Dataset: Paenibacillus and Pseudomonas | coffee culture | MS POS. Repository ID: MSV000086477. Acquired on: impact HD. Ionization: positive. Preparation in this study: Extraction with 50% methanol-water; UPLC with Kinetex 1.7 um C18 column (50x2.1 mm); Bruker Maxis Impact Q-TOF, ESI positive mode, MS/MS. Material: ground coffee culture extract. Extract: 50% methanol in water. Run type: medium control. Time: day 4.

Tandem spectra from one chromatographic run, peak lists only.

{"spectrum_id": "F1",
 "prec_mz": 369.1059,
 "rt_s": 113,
 "peakList": {"178.027": 104, "177.024": 1000, "163.006": 359, "149.024": 94, "145.996": 68, "144.992": 618, "135.005": 61, "116.992": 120}}

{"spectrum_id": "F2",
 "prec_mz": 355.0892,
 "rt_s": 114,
 "peakList": {"164.009": 87, "163.006": 1000, "144.992": 122, "135.006": 153, "116.992": 45}}

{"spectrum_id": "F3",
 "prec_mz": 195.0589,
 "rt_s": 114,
 "peakList": {"195.059": 351, "139.031": 47, "138.029": 1000, "123.002": 125, "110.028": 237, "108.996": 39, "83.011": 68}}

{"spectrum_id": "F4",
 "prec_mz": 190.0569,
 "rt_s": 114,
 "peakList": {"190.057": 222, "188.078": 1000, "187.070": 92, "173.049": 62, "172.043": 102, "162.059": 66, "160.078": 49, "158.062": 55, "147.031": 84, "146.024": 49, "145.050": 141, "144.044": 680, "131.032": 55, "130.025": 63, "122.019": 211, "107.029": 236, "95.003": 110, "94.018": 115}}

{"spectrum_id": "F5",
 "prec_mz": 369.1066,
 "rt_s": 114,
 "peakList": {"178.027": 117, "177.023": 1000, "163.005": 333, "149.024": 86, "145.995": 64, "144.992": 626, "135.006": 64, "116.992": 94}}

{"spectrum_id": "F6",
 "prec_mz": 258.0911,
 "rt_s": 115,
 "peakList": {"258.091": 1000, "256.112": 208, "243.066": 102, "214.062": 109, "163.005": 288, "152.072": 147, "137.021": 331, "136.038": 134, "135.007": 116, "134.959": 148, "132.920": 94, "123.004": 125, "122.019": 500, "120.039": 148, "116.945": 299, "108.001": 257, "98.930": 501, "98.051": 607}}

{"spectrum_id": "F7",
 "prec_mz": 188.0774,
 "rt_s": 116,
 "peakList": {"188.077": 1000, "186.062": 25, "173.051": 28, "172.044": 58, "160.078": 36, "158.062": 31, "146.059": 27, "145.050": 114, "144.044": 608, "131.033": 40, "130.026": 33, "125.007": 47, "122.019": 24, "107.029": 203, "95.003": 102, "94.019": 58, "92.003": 20}}

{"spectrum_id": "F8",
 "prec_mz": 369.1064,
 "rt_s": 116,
 "peakList": {"178.027": 100, "177.023": 1000, "163.006": 235, "149.024": 91, "145.995": 55, "144.992": 545, "116.992": 117}}

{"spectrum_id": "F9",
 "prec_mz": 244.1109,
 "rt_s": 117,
 "peakList": {"244.110": 361, "230.088": 73, "229.085": 680, "215.063": 147, "214.060": 1000, "187.067": 52, "186.061": 164, "163.004": 39, "108.001": 36, "86.048": 40, "83.996": 47}}

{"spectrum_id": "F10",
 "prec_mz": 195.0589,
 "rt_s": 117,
 "peakList": {"195.059": 332, "139.031": 56, "138.029": 1000, "123.002": 130, "110.028": 221, "108.996": 35, "83.011": 64}}

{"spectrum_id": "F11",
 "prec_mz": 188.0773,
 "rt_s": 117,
 "peakList": {"188.077": 1000, "186.062": 22, "173.050": 30, "172.044": 60, "160.079": 40, "158.062": 40, "158.026": 19, "146.059": 26, "145.050": 105, "144.044": 557, "131.034": 46, "130.026": 33, "125.008": 41, "107.029": 208, "95.003": 95, "94.019": 62, "92.002": 20}}

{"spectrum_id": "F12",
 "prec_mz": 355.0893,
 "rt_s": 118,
 "peakList": {"164.009": 92, "163.006": 1000, "144.992": 126, "135.006": 152, "116.992": 40}}

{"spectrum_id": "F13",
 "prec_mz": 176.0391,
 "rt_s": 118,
 "peakList": {"176.039": 1000, "174.059": 94, "148.040": 75, "146.024": 220, "134.021": 94, "133.014": 166, "130.026": 43, "126.987": 107, "120.039": 50, "118.024": 38, "116.991": 40, "109.009": 72, "108.001": 183, "103.008": 49, "95.999": 80, "91.007": 53, "88.991": 42, "80.984": 216}}

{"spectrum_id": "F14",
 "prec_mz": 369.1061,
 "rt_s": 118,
 "peakList": {"178.027": 122, "177.023": 1000, "163.006": 145, "149.024": 82, "145.996": 68, "144.992": 541, "116.992": 76}}

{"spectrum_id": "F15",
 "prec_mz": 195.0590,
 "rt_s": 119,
 "peakList": {"195.059": 308, "139.032": 61, "138.029": 1000, "123.002": 114, "110.028": 224, "108.997": 32, "83.011": 68}}

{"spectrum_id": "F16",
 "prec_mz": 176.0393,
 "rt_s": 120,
 "peakList": {"176.039": 1000, "174.060": 70, "148.039": 109, "147.031": 62, "146.024": 261, "134.020": 89, "133.013": 233, "131.011": 48, "130.026": 36, "126.987": 122, "126.015": 41, "120.039": 45, "116.992": 46, "109.008": 109, "108.001": 605, "103.010": 57, "80.984": 190, "80.000": 54}}

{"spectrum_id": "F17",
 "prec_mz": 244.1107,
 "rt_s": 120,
 "peakList": {"244.110": 339, "230.090": 90, "229.085": 688, "215.064": 120, "214.060": 1000, "187.066": 37, "186.062": 229, "86.048": 41, "83.995": 46}}

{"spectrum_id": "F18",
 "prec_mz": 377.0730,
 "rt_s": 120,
 "peakList": {"377.075": 315, "375.184": 115, "375.144": 112, "359.062": 144, "273.010": 164, "254.996": 85, "236.982": 107, "221.079": 90, "215.025": 94, "195.058": 999, "176.040": 168, "164.008": 146, "163.005": 1000, "144.991": 256, "138.027": 128, "135.006": 292, "116.991": 87, "110.027": 145}}

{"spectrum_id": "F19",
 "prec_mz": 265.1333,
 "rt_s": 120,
 "peakList": {"263.120": 116, "207.039": 913, "175.055": 97, "164.010": 113, "163.006": 1000, "162.055": 101, "158.027": 158, "157.040": 124, "144.990": 184, "137.022": 94, "136.038": 101, "135.053": 192, "135.006": 180, "134.020": 137, "130.026": 123, "120.040": 505, "95.998": 107, "72.029": 172}}

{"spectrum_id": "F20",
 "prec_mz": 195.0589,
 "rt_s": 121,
 "peakList": {"195.059": 301, "139.032": 53, "138.029": 1000, "123.002": 127, "110.028": 226, "108.996": 33, "83.011": 55}}

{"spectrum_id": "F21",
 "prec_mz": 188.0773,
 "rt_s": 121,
 "peakList": {"188.077": 1000, "173.051": 31, "172.043": 77, "160.079": 37, "158.063": 34, "146.059": 27, "145.050": 95, "144.044": 637, "131.034": 47, "130.026": 45, "125.007": 52, "107.029": 228, "95.003": 97, "94.019": 83, "92.002": 28}}

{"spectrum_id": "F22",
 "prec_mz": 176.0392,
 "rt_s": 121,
 "peakList": {"176.039": 530, "174.059": 63, "148.040": 165, "147.031": 53, "146.024": 187, "134.020": 42, "133.014": 326, "126.986": 77, "126.016": 74, "118.024": 34, "109.006": 72, "108.001": 1000, "103.010": 38, "95.999": 35, "91.007": 32, "88.992": 55, "80.984": 118, "80.001": 52}}

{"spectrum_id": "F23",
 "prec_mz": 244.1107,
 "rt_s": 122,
 "peakList": {"244.110": 392, "242.097": 31, "230.088": 102, "229.085": 705, "215.063": 142, "214.060": 1000, "187.066": 35, "186.062": 172, "123.004": 31, "86.048": 47, "83.996": 40}}

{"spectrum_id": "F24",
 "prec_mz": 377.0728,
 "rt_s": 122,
 "peakList": {"377.075": 183, "375.183": 75, "273.006": 67, "221.077": 59, "215.027": 80, "196.062": 100, "195.059": 1000, "176.044": 55, "166.088": 85, "164.010": 57, "163.005": 541, "144.993": 109, "138.027": 123, "136.039": 69, "135.005": 129, "120.040": 57, "116.992": 49, "110.028": 82}}

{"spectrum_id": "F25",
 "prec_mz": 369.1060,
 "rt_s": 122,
 "peakList": {"178.027": 102, "177.023": 1000, "163.006": 106, "149.023": 89, "147.008": 78, "145.995": 57, "144.992": 535, "116.992": 81}}

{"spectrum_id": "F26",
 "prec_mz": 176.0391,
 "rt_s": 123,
 "peakList": {"176.039": 280, "174.060": 42, "148.039": 115, "147.030": 34, "146.023": 146, "134.020": 45, "133.013": 271, "126.987": 33, "126.015": 77, "120.040": 37, "109.006": 79, "108.001": 1000, "88.991": 34, "80.984": 72, "79.999": 56}}

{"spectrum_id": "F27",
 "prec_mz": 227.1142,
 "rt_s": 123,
 "peakList": {"227.114": 1000, "215.070": 370, "199.116": 442, "190.094": 156, "170.037": 421, "164.074": 295, "163.006": 160, "153.102": 193, "143.044": 158, "136.074": 346, "126.018": 170, "121.023": 148, "120.039": 291, "114.050": 274, "114.013": 432, "86.047": 315, "86.012": 701, "67.996": 146}}

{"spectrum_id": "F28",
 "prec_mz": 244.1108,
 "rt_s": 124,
 "peakList": {"244.111": 371, "242.094": 40, "230.087": 86, "229.085": 667, "215.063": 123, "214.060": 1000, "187.067": 30, "186.062": 220, "158.063": 31, "149.072": 33, "86.049": 39, "83.995": 43}}

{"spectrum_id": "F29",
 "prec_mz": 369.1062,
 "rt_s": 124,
 "peakList": {"208.069": 66, "195.059": 97, "178.027": 123, "177.023": 1000, "163.006": 96, "149.024": 73, "148.012": 39, "147.008": 315, "145.996": 59, "144.992": 570, "116.991": 85}}

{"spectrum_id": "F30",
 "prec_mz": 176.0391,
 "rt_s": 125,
 "peakList": {"176.039": 292, "174.060": 67, "148.040": 139, "147.032": 74, "146.023": 121, "144.044": 36, "134.020": 51, "133.014": 330, "126.987": 30, "126.015": 86, "120.039": 39, "109.006": 71, "108.001": 1000, "105.026": 35, "80.984": 67, "79.999": 46}}

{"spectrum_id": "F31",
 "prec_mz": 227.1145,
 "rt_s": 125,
 "peakList": {"227.114": 1000, "215.067": 388, "200.042": 310, "199.117": 366, "190.094": 358, "186.062": 218, "180.072": 338, "179.087": 195, "170.037": 500, "164.072": 398, "159.023": 221, "149.071": 212, "136.075": 293, "121.026": 183, "114.048": 354, "114.014": 375, "86.048": 236, "86.012": 721}}

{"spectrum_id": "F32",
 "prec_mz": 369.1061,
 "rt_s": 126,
 "peakList": {"208.070": 142, "196.064": 32, "195.059": 193, "190.057": 36, "178.026": 97, "177.024": 771, "176.040": 45, "163.006": 121, "149.023": 70, "148.012": 112, "147.008": 1000, "144.992": 431, "119.008": 36, "116.992": 73}}

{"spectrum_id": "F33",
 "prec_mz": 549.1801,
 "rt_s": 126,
 "peakList": {"196.062": 122, "195.059": 1000, "163.006": 275}}

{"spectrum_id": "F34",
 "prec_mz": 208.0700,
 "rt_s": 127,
 "peakList": {"208.069": 58, "206.051": 40, "190.057": 41, "164.074": 49, "164.035": 41, "160.041": 53, "151.027": 57, "150.056": 48, "148.039": 69, "148.011": 113, "147.008": 1000, "146.024": 64, "138.018": 69, "136.038": 46, "134.021": 52, "120.014": 44, "119.007": 775, "91.007": 231}}

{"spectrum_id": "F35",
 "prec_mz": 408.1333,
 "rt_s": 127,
 "peakList": {"406.179": 60, "406.142": 45, "320.091": 414, "287.048": 56, "269.036": 41, "242.057": 43, "241.054": 1000, "232.048": 738, "223.041": 73, "217.044": 228, "210.049": 62, "204.036": 71, "196.062": 121, "195.059": 985, "194.051": 40, "175.019": 45, "166.013": 46, "138.029": 47}}

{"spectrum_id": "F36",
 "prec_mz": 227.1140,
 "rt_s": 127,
 "peakList": {"227.114": 1000, "215.067": 503, "201.013": 281, "199.114": 345, "180.072": 471, "179.089": 575, "172.043": 360, "170.034": 329, "164.074": 373, "163.090": 361, "159.021": 288, "149.072": 319, "136.074": 417, "124.024": 282, "120.041": 329, "114.048": 412, "114.014": 572, "86.012": 726}}

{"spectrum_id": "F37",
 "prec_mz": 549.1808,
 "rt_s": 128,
 "peakList": {"329.061": 43, "311.051": 32, "196.061": 102, "195.059": 1000, "164.009": 31, "163.006": 299, "138.028": 32}}

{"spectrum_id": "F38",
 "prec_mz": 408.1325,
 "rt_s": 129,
 "peakList": {"406.173": 59, "406.140": 48, "321.093": 38, "320.091": 442, "287.049": 49, "242.057": 39, "241.054": 1000, "235.057": 86, "232.049": 658, "223.041": 78, "217.044": 356, "210.051": 80, "204.036": 99, "196.062": 90, "195.059": 865, "175.018": 34, "166.012": 36, "138.029": 48}}

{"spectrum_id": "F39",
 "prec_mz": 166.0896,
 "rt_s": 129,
 "peakList": {"166.090": 340, "164.072": 131, "164.021": 48, "148.040": 91, "138.016": 46, "136.037": 75, "124.035": 106, "123.029": 82, "122.043": 58, "122.019": 39, "121.035": 127, "120.040": 42, "120.005": 46, "107.998": 47, "97.002": 80, "95.999": 1000, "94.018": 42, "91.005": 57}}

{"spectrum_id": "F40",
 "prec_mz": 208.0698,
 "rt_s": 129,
 "peakList": {"208.072": 92, "206.092": 115, "190.058": 118, "164.074": 114, "164.036": 90, "162.058": 127, "162.020": 63, "160.041": 110, "151.028": 201, "148.039": 111, "148.008": 105, "147.008": 1000, "146.023": 131, "138.017": 119, "120.010": 87, "119.008": 713, "108.001": 78, "91.007": 231}}

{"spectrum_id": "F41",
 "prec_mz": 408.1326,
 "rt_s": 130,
 "peakList": {"406.178": 47, "406.141": 41, "320.091": 417, "287.047": 37, "269.035": 40, "242.056": 56, "241.054": 1000, "235.056": 90, "232.048": 750, "223.042": 84, "217.044": 442, "210.051": 62, "204.035": 112, "196.062": 79, "195.059": 771, "194.052": 43, "166.015": 37, "138.029": 50}}

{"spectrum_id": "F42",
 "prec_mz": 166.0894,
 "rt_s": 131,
 "peakList": {"166.089": 338, "164.073": 144, "164.018": 68, "151.064": 74, "148.041": 230, "147.985": 80, "138.017": 60, "136.036": 74, "133.013": 84, "124.036": 65, "123.028": 118, "122.019": 89, "121.037": 77, "120.040": 83, "109.010": 100, "95.998": 1000, "95.001": 117, "94.018": 107}}

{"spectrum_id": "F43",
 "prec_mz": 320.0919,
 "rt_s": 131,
 "peakList": {"318.151": 564, "318.120": 1000, "318.082": 232, "304.101": 128, "302.083": 114, "300.104": 144, "276.102": 126, "274.124": 135, "274.086": 98, "272.106": 138, "260.074": 133, "258.092": 137, "241.052": 118, "230.093": 97, "195.058": 328, "190.058": 106, "110.019": 90, "95.999": 170}}

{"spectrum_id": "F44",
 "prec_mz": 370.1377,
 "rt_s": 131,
 "peakList": {"208.070": 124, "197.100": 37, "195.059": 113, "177.024": 79, "163.007": 42, "148.011": 97, "147.008": 1000, "144.992": 46, "119.008": 40}}

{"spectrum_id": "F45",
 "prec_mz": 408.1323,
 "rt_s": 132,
 "peakList": {"406.181": 61, "406.145": 55, "320.092": 423, "287.048": 54, "269.035": 38, "242.056": 36, "241.054": 1000, "235.056": 80, "232.048": 755, "223.044": 70, "217.044": 421, "216.037": 36, "210.050": 53, "204.036": 99, "196.062": 107, "195.059": 988, "194.052": 43, "138.029": 49}}

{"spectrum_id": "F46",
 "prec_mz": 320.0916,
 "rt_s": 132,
 "peakList": {"318.153": 758, "318.118": 1000, "318.082": 294, "304.101": 159, "302.120": 136, "302.088": 204, "301.104": 113, "300.109": 208, "260.070": 116, "258.092": 103, "241.053": 111, "232.073": 104, "204.036": 99, "195.059": 226, "194.052": 128, "176.038": 97, "120.041": 108, "95.997": 110}}

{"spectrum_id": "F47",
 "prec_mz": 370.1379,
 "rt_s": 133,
 "peakList": {"208.069": 133, "197.100": 55, "195.058": 214, "177.023": 140, "176.040": 32, "163.005": 43, "148.011": 92, "147.040": 31, "147.008": 1000, "144.992": 65, "119.008": 33, "86.049": 37}}

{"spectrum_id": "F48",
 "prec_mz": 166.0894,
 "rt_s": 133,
 "peakList": {"166.091": 441, "164.073": 187, "164.020": 167, "151.063": 98, "150.056": 87, "149.048": 202, "148.042": 211, "137.043": 166, "136.039": 160, "124.037": 85, "123.028": 141, "122.044": 92, "122.019": 125, "121.036": 84, "110.017": 161, "107.018": 84, "95.998": 1000, "94.019": 113}}

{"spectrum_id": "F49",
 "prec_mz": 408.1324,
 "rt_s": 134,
 "peakList": {"406.178": 77, "406.148": 60, "320.091": 306, "287.047": 43, "269.036": 37, "242.057": 42, "241.054": 713, "235.055": 34, "232.048": 547, "223.043": 42, "217.044": 149, "216.036": 57, "210.052": 30, "204.036": 81, "196.062": 127, "195.059": 1000, "194.052": 34, "138.029": 52}}

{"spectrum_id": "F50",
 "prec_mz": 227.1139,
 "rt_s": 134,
 "peakList": {"227.114": 327, "215.068": 119, "209.101": 250, "191.089": 667, "179.087": 165, "165.068": 222, "164.093": 132, "163.090": 845, "161.074": 535, "153.104": 151, "149.071": 1000, "148.063": 324, "147.057": 114, "137.069": 962, "136.061": 639, "135.053": 154, "134.045": 164, "122.043": 129}}

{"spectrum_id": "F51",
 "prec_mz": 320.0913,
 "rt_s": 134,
 "peakList": {"318.153": 737, "318.118": 1000, "318.083": 225, "304.102": 134, "302.124": 135, "302.083": 98, "300.106": 252, "274.125": 102, "272.110": 147, "260.071": 117, "242.060": 116, "241.056": 95, "232.045": 111, "195.060": 307, "188.042": 99, "136.039": 105, "120.040": 126, "95.999": 122}}

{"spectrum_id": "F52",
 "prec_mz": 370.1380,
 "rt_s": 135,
 "peakList": {"368.183": 58, "368.138": 120, "208.070": 156, "197.100": 270, "196.062": 72, "195.059": 577, "177.072": 56, "177.023": 470, "176.039": 80, "163.005": 111, "149.023": 60, "148.011": 111, "147.040": 105, "147.008": 1000, "144.992": 221, "129.026": 78, "90.008": 56, "86.048": 107}}

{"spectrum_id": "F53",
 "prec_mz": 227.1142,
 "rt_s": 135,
 "peakList": {"227.113": 229, "215.068": 156, "209.102": 159, "191.089": 598, "181.105": 115, "165.069": 156, "163.090": 764, "161.074": 312, "149.071": 903, "148.063": 309, "147.055": 133, "138.073": 108, "137.069": 1000, "136.062": 536, "135.053": 195, "122.043": 147, "121.035": 120, "86.049": 109}}

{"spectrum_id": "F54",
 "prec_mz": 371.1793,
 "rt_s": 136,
 "peakList": {"369.133": 94, "223.080": 100, "208.069": 111, "197.099": 347, "195.058": 558, "178.028": 95, "177.023": 496, "176.039": 83, "163.005": 101, "148.014": 132, "147.041": 167, "147.008": 1000, "144.992": 299, "138.029": 74, "129.026": 135, "116.990": 68, "86.047": 107, "83.995": 106}}

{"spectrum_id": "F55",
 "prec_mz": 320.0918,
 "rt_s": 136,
 "peakList": {"320.096": 342, "318.153": 807, "318.121": 1000, "318.085": 231, "304.102": 103, "302.123": 132, "302.086": 118, "301.105": 116, "300.148": 95, "300.105": 248, "274.122": 110, "274.087": 125, "272.115": 111, "258.091": 114, "244.074": 98, "225.134": 111, "195.059": 343, "159.079": 129}}

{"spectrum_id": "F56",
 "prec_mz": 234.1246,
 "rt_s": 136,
 "peakList": {"234.124": 707, "232.108": 863, "232.073": 1000, "217.046": 431, "216.041": 274, "190.057": 274, "188.076": 270, "186.062": 438, "176.042": 312, "175.044": 289, "162.058": 300, "160.043": 369, "148.040": 345, "146.024": 348, "136.037": 284, "122.020": 584, "109.010": 261, "108.001": 618}}

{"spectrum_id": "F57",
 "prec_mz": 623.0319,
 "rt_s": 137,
 "peakList": {"623.033": 1000, "621.281": 51, "621.231": 71, "620.238": 90, "558.015": 266, "541.004": 62, "540.003": 844, "477.983": 272, "475.987": 161, "457.978": 53, "455.979": 121, "415.963": 99, "413.967": 93, "393.961": 137, "353.940": 53, "331.938": 71, "195.060": 173, "163.006": 67}}

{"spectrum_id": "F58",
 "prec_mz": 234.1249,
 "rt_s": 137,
 "peakList": {"234.125": 874, "232.110": 716, "232.073": 1000, "218.054": 304, "217.047": 278, "216.075": 304, "190.057": 482, "188.077": 305, "162.055": 469, "161.049": 313, "160.042": 590, "148.040": 390, "146.024": 387, "136.038": 300, "134.021": 329, "122.020": 576, "109.010": 272, "108.000": 407}}

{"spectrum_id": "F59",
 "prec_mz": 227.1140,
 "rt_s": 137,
 "peakList": {"227.110": 346, "215.069": 482, "215.032": 469, "213.052": 343, "191.090": 206, "184.043": 196, "179.087": 188, "165.070": 180, "164.074": 189, "163.089": 674, "161.073": 271, "149.071": 734, "137.070": 1000, "136.060": 391, "135.051": 200, "122.042": 220, "121.036": 218, "120.040": 161}}

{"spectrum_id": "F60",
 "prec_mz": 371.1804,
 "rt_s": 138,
 "peakList": {"369.168": 98, "369.138": 103, "225.099": 85, "223.083": 196, "208.072": 89, "197.100": 503, "195.059": 778, "177.071": 191, "177.024": 468, "176.037": 97, "147.041": 240, "147.008": 1000, "144.992": 208, "138.028": 124, "129.026": 120, "110.028": 96, "90.008": 91, "86.048": 199}}

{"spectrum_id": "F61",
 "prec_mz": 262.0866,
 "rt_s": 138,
 "peakList": {"262.087": 329, "260.108": 536, "260.073": 212, "216.077": 208, "214.061": 143, "204.077": 141, "200.044": 151, "188.041": 156, "160.042": 139, "152.036": 1000, "146.024": 142, "144.044": 139, "136.037": 140, "134.021": 203, "120.040": 458, "116.944": 152, "108.000": 212, "98.930": 386}}

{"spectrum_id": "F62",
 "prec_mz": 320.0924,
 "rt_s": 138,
 "peakList": {"318.152": 790, "318.119": 1000, "304.137": 100, "304.098": 106, "302.123": 127, "302.086": 124, "300.149": 128, "300.106": 176, "260.069": 101, "225.135": 211, "195.059": 302, "188.042": 105, "187.070": 175, "173.096": 152, "159.079": 380, "137.023": 125, "95.998": 159, "86.047": 107}}

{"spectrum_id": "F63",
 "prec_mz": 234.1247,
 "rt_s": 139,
 "peakList": {"234.126": 714, "232.111": 696, "232.073": 1000, "216.077": 420, "190.057": 528, "188.076": 353, "188.041": 570, "176.039": 444, "174.060": 354, "172.043": 357, "162.057": 478, "161.047": 514, "160.041": 848, "148.040": 471, "146.024": 426, "137.022": 426, "136.037": 399, "122.020": 708}}

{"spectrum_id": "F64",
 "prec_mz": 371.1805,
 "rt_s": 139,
 "peakList": {"369.142": 87, "223.083": 138, "208.069": 137, "197.100": 364, "195.059": 667, "177.071": 105, "177.024": 134, "148.011": 112, "147.041": 160, "147.008": 1000, "144.992": 82, "138.028": 107, "129.063": 95, "129.027": 115, "120.039": 86, "90.007": 85, "86.048": 189, "83.995": 121}}

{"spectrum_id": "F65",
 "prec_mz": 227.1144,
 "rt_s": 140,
 "peakList": {"227.115": 536, "215.067": 407, "215.032": 1000, "213.054": 313, "209.102": 301, "200.041": 296, "191.090": 612, "186.061": 265, "180.071": 307, "163.089": 518, "161.074": 536, "149.071": 643, "147.054": 258, "137.070": 553, "136.063": 323, "120.039": 367, "86.012": 471, "80.983": 247}}

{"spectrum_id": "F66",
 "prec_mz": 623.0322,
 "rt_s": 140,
 "peakList": {"623.032": 1000, "621.308": 72, "621.248": 84, "620.230": 89, "558.014": 276, "541.006": 84, "540.003": 913, "477.983": 345, "475.986": 148, "455.979": 140, "415.963": 133, "413.967": 141, "393.959": 144, "351.946": 63, "331.940": 81, "289.927": 53, "195.059": 288, "163.005": 106}}

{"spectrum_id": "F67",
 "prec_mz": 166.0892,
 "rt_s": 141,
 "peakList": {"166.090": 579, "164.074": 261, "164.037": 1000, "150.055": 234, "149.071": 323, "148.039": 290, "146.023": 478, "137.044": 244, "136.036": 533, "136.002": 247, "126.986": 633, "123.027": 653, "122.043": 243, "122.017": 362, "120.003": 390, "110.016": 224, "95.998": 925, "94.018": 371}}

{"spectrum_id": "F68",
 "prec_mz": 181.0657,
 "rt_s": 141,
 "peakList": {"181.065": 51, "163.056": 44, "154.051": 33, "138.019": 46, "136.057": 65, "135.054": 1000, "135.006": 41, "133.039": 40, "125.031": 70, "122.043": 69, "121.036": 106, "120.037": 31, "109.033": 94, "108.024": 133, "107.019": 91, "92.999": 57}}

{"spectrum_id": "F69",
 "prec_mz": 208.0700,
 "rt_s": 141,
 "peakList": {"208.069": 943, "206.089": 156, "190.057": 181, "164.074": 215, "164.038": 115, "162.057": 420, "160.042": 222, "152.036": 191, "151.028": 164, "148.040": 149, "147.031": 301, "147.008": 147, "146.025": 212, "136.036": 117, "134.022": 221, "123.026": 123, "122.019": 1000, "119.009": 132}}

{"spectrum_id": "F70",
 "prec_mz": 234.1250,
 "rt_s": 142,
 "peakList": {"234.123": 381, "232.109": 1000, "232.073": 792, "217.047": 224, "216.039": 201, "190.055": 212, "188.078": 288, "186.061": 407, "176.038": 281, "174.059": 197, "162.057": 260, "161.049": 247, "160.043": 460, "148.039": 284, "146.024": 276, "144.044": 202, "132.041": 253, "120.041": 315}}

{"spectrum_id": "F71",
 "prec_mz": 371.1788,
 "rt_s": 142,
 "peakList": {"369.165": 129, "369.142": 147, "223.082": 181, "197.101": 159, "196.064": 101, "195.059": 1000, "190.057": 68, "177.071": 199, "177.022": 87, "176.041": 67, "147.009": 179, "138.027": 183, "129.062": 81, "129.027": 80, "120.040": 66, "110.028": 93, "86.048": 171, "83.996": 104}}

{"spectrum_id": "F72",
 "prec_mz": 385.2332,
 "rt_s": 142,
 "peakList": {"383.151": 43, "286.158": 89, "211.117": 39, "196.061": 48, "195.059": 1000, "194.052": 146, "183.119": 91, "138.028": 102, "110.027": 35, "70.013": 41}}

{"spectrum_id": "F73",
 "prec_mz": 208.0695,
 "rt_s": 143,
 "peakList": {"208.070": 838, "206.090": 66, "190.058": 61, "164.037": 72, "163.029": 56, "162.058": 289, "160.042": 95, "152.034": 114, "151.028": 128, "150.056": 56, "148.040": 74, "147.031": 157, "146.024": 202, "134.022": 131, "133.013": 71, "123.025": 107, "122.019": 1000, "121.036": 50}}

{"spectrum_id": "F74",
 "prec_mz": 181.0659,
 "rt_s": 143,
 "peakList": {"181.065": 34, "164.036": 33, "163.053": 67, "136.057": 79, "135.054": 1000, "125.031": 111, "122.043": 93, "121.035": 93, "120.027": 32, "111.015": 35, "109.032": 127, "108.025": 89, "107.017": 97, "98.930": 36, "92.998": 42}}
